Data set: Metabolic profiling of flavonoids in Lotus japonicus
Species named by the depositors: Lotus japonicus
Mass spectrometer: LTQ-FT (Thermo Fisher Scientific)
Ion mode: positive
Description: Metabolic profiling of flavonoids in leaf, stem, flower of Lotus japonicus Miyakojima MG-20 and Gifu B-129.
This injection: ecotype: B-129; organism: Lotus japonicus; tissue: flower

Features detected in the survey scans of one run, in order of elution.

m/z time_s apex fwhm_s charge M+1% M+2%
665.206 2486 3.6e4 13 1 32 -
660.251 2486 3.1e4 13 - - -
377.042 2486 2.4e4 121 - - -
1375.508 2489 2.7e4 14 1 74 -
1057.383 2489 6.7e3 13 - - -
374.550 2489 4.4e3 59 - - -
1146.512 2491 1.1e4 28 - - -
391.284 2491 1.0e4 66 - - -
260.113 2494 1.4e4 38 - - -
819.416 2494 7.8e3 33 - - -
559.863 2494 7.1e3 43 - - -
1105.705 2494 5.2e3 11 - - -
343.175 2498 1.4e4 14 - - -
561.862 2498 5.1e3 28 - - -
1123.607 2501 2.4e4 75 - - -
478.229 2501 1.8e4 23 - - -
552.355 2501 9.7e3 43 - - -
203.095 2501 6.2e3 54 - - -
378.030 2505 2.4e4 28 - - -
405.208 2505 2.0e4 145 - - -
617.148 2505 1.6e4 19 - - -
818.914 2505 1.3e4 143 - - -
272.191 2505 1.0e4 33 - - -
559.369 2505 7.8e3 38 - - -
367.238 2505 7.3e3 23 - - -
465.103 2509 1.9e4 56 - - -
1118.682 2509 1.7e4 187 1 66 -
453.306 2509 1.1e4 19 - - -
815.277 2509 7.9e3 19 - - -
1128.501 2509 7.5e3 37 - - -
224.735 2509 7.2e3 194 - - -
701.360 2517 3.0e4 19 - - -
1014.471 2520 3.4e4 37 - - -
376.034 2520 2.6e4 44 - - -
305.143 2520 9.3e3 91 - - -
812.421 2520 9.1e3 49 - - -
821.908 2520 8.9e3 131 - - -
405.711 2520 6.1e3 34 - - -
810.895 2524 2.6e4 597 - - -
405.459 2524 1.6e4 271 - - -
1147.758 2524 1.4e4 56 - - -
381.036 2524 1.2e4 40 - - -
609.259 2524 7.9e3 72 - - -
270.136 2524 4.8e3 50 - - -
703.279 2528 2.7e4 15 - - -
260.113 2528 1.5e4 80 - - -
980.427 2528 8.8e3 74 - - -
559.354 2528 5.2e3 71 - - -
698.324 2531 2.2e4 19 - - -
1015.474 2531 1.6e4 45 - - -
818.983 2531 1.1e4 72 - - -
224.185 2531 7.8e3 41 - - -
203.095 2531 6.6e3 83 - - -
563.336 2531 4.9e3 41 - - -
1103.633 2531 3.9e3 19 - - -
1123.585 2535 1.8e4 37 - - -
1028.486 2535 1.8e4 40 1 58 -
1121.532 2535 1.0e4 19 1 58 -
575.195 2539 2.6e4 19 - - -
984.460 2539 1.1e4 28 - - -
209.549 2542 2.7e4 17 - - -
874.306 2542 1.4e4 26 - - -
429.586 2542 1.1e4 16 - - -
1207.574 2542 8.3e3 20 - - -
689.246 2542 6.8e3 11 - - -
1027.372 2545 1.5e4 15 - - -
775.300 2545 1.2e4 10 - - -
560.788 2545 7.4e3 34 - - -
224.185 2545 5.2e3 42 - - -
209.549 2547 2.3e4 20 - - -
633.273 2547 2.0e4 13 - - -
1143.555 2547 1.9e4 17 1 64 -
570.325 2547 1.8e4 93 - - -
628.318 2547 1.8e4 10 - - -
770.344 2547 1.6e4 19 - - -
1123.781 2547 9.0e3 180 - - -
1121.481 2547 5.2e3 34 - - -
1124.802 2547 5.2e3 59 - - -
419.106 2547 3.7e3 11 - - -
367.567 2550 5.4e3 247 - - -
405.713 2550 5.2e3 26 - - -
419.091 2552 2.5e4 10 - - -
1125.611 2552 7.0e3 93 - - -
270.139 2552 4.5e3 91 - - -
377.035 2552 3.9e3 26 - - -
892.401 2555 9.2e3 16 - - -
1123.798 2555 8.3e3 48 - - -
375.225 2555 7.1e3 139 - - -
481.204 2558 1.2e4 14 - - -
229.141 2558 1.2e4 24 - - -
689.281 2558 8.7e3 21 - - -
888.323 2558 7.5e3 21 - - -
626.810 2561 2.7e4 16 2 76 -
405.208 2561 1.9e4 85 - - -
1123.487 2561 1.1e4 36 - - -
1235.496 2561 1.0e4 50 - - -
207.159 2561 9.5e3 16 - - -
666.799 2561 7.3e3 14 - - -
374.565 2566 2.5e4 342 - - -
670.235 2566 1.9e4 16 - - -
